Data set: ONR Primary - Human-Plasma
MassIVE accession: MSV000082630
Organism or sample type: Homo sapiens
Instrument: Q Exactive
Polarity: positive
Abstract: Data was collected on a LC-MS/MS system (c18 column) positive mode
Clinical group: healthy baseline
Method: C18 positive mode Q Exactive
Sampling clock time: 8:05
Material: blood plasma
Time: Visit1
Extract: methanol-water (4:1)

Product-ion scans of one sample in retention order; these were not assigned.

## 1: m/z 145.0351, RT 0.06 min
84.9597  2045; 97.0074  1094; 102.9702  493; 121.9658  395; 122.0191  10000.

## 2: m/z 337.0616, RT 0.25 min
61.9743  95; 62.9821  385; 70.0654  93; 72.0811  185; 77.9689  105; 80.9480  565; 82.9449  209; 96.9217  125; 104.9920  92; 132.0031  2020; 134.0184  128; 138.0525  683; 140.0682  252; 146.0187  594; 160.0344  442; 162.0496  132; 164.0292  446; 174.0135  94; 175.0452  1030; 178.0085  673; 182.0426  169; 189.0606  179; 203.0398  119; 203.0765  1602; 204.0242  3162; 217.0560  731; 221.0536  165; 221.0874  614; 233.0506  620; 235.0668  170; 247.0662  730; 261.0450  376; 265.0638  167; 279.0558  1809; 293.0714  93; 337.0615  10000.

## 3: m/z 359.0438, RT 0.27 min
62.9821  994; 80.9477  125; 96.9219  331; 132.0031  982; 134.0187  549; 138.0525  569; 146.0187  498; 160.0345  345; 175.0456  184; 178.0085  193; 189.0610  223; 191.0403  185; 199.9904  1968; 204.0243  1404; 226.0063  411; 243.0320  234; 255.0324  895; 257.0482  881; 269.0480  5654; 270.0515  243; 271.0628  194; 283.0269  164; 287.0585  1716; 301.0377  1351; 313.0375  182; 315.0532  535; 341.0320  118; 359.0435  10000.

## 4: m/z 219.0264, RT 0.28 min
62.9821  853; 80.9479  435; 82.9449  10000; 85.0286  206; 86.9929  484; 87.9770  298; 90.9766  2451; 98.9754  496; 116.9858  528; 134.9967  317; 159.0503  4968; 162.0508  268; 177.0609  3157; 202.0569  301.

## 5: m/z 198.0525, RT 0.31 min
80.9479  3892; 82.9449  2013; 84.9597  166; 95.0602  235; 137.0686  256; 138.0525  1161; 152.0679  200; 153.0633  1453; 155.0792  320; 179.0900  298; 180.0745  241; 181.0583  663; 198.0526  10000.

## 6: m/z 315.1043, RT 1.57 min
87.9009  862; 182.0423  1149; 257.0739  1270; 315.1050  10000.

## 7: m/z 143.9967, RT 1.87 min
56.9652  271; 78.9970  326; 84.9597  10000; 97.0075  1935; 102.9701  2440; 120.0234  6016; 120.9808  978; 122.0190  5088.

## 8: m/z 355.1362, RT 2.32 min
142.8886  717; 170.0181  566; 190.1226  4441; 191.1264  761; 355.1357  10000.

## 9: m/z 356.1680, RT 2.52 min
51.9064  223; 82.0992  304; 104.0913  296; 221.0250  332; 356.1699  10000.

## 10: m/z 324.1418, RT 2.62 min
51.8664  975; 61.1301  983; 71.6739  962; 79.9424  1227; 85.7317  1024; 93.6818  1093; 117.5575  1122; 145.7650  1258; 324.1438  10000.

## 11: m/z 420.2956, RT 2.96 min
67.9324  262; 275.1581  367; 338.2184  2595; 420.2946  10000.

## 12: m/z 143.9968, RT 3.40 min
56.9652  483; 60.9580  614; 78.9971  609; 79.0180  1573; 84.9597  10000; 88.0230  1024; 97.0075  3059; 98.0965  208; 102.0128  526; 102.9702  2418; 120.0234  6519; 120.9807  1065; 121.9658  556; 122.0191  9971.

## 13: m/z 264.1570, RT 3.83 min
57.9382  507; 185.1138  631; 240.9102  740; 264.1563  10000.

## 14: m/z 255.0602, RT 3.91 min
81.0698  526; 84.9599  598; 95.0857  573; 145.1014  497; 147.1171  617; 155.0566  468; 159.1171  758; 176.9387  427; 232.9281  637; 255.0603  10000.

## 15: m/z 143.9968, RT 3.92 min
60.9580  663; 78.9970  264; 79.0179  1556; 84.9597  6851; 88.0231  712; 97.0076  2161; 102.0128  232; 102.9701  1711; 103.0538  225; 120.0235  4751; 120.9805  726; 121.9662  499; 122.0191  10000; 134.0125  238.

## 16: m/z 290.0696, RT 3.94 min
56.9651  565; 57.9712  506; 85.0284  709; 100.1088  606; 267.0539  10000; 285.0643  5693.

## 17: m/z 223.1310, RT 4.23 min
63.8826  634; 81.0701  920; 91.9145  714; 93.0702  945; 106.8470  818; 107.0854  920; 133.1314  748; 147.1163  1338; 199.9951  867; 223.1302  10000.

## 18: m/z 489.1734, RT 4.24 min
56.9651  400; 154.9321  629; 172.9428  3196; 190.9531  2349; 195.9578  491; 213.9692  536; 327.1616  1444; 338.9548  414; 345.1753  1714; 363.1847  1613; 407.1193  737; 425.1286  3325; 443.1406  10000.

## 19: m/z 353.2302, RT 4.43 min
67.0539  431; 141.8168  474; 161.1321  591; 220.2253  520; 221.1486  545; 230.1403  1017; 353.2284  10000.

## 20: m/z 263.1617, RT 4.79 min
68.0017  477; 81.0698  598; 216.9838  989; 232.1335  1116; 234.9950  689; 263.1608  10000.

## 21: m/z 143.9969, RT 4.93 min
56.9652  1125; 60.9580  834; 62.9294  1136; 70.0128  817; 79.0180  10000; 84.9598  6123; 88.0232  6675; 97.0077  1481; 97.0286  279; 102.9701  1414; 103.9555  827; 120.0236  2474; 120.9651  754; 120.9806  518; 121.9662  7769; 122.0192  6562.

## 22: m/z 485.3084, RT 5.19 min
81.9569  283; 87.1069  296; 90.9634  299; 102.0550  399; 109.8557  356; 135.0809  344; 184.1333  591; 265.2937  359; 485.3084  10000.

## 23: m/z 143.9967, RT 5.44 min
56.9652  1023; 60.9581  1157; 62.9294  1740; 70.0128  595; 79.0180  6772; 84.9597  5776; 88.0231  4739; 97.0075  1109; 97.0282  349; 102.9700  1196; 103.9555  1149; 120.0234  1644; 120.9647  869; 120.9809  558; 121.9660  10000; 122.0191  5884.

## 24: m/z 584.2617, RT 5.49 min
50.0691  586; 114.8424  609; 286.1305  4070; 299.1378  10000; 300.1437  1187; 371.0729  663; 552.3585  656.

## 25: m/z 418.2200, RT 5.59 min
119.0854  10000; 120.0887  7798; 121.0921  2000; 140.0376  1171.

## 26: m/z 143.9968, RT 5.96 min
56.9652  943; 60.9581  670; 62.9295  1008; 70.0129  1039; 79.0180  10000; 84.9597  4192; 88.0232  5522; 97.0075  524; 97.0284  295; 102.9702  945; 103.9557  476; 120.0235  856; 120.9649  278; 120.9808  220; 121.9661  5557; 122.0190  2996.

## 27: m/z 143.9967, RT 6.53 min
56.9652  1063; 60.9580  967; 62.9295  1390; 70.0129  1309; 79.0180  7329; 84.9597  3237; 88.0231  4829; 102.9702  300; 103.9556  428; 120.0233  384; 120.9648  1105; 120.9809  327; 121.9660  10000; 122.0194  2166.

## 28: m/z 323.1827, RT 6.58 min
51.0565  343; 95.0855  732; 211.0575  2142; 305.2477  1763; 323.1829  10000.

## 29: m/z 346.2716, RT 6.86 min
71.9297  385; 73.0199  324; 80.9478  542; 90.9480  370; 102.8608  367; 112.0994  2321; 151.0388  2878; 174.0097  450; 204.8130  355; 247.0893  333; 302.0198  742; 329.2467  623; 346.2726  10000.

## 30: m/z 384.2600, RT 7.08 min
104.8884  542; 111.0756  601; 250.0482  624; 288.0871  696; 343.2222  10000; 344.2218  770; 348.2871  9497; 349.2914  1470; 353.1454  630.
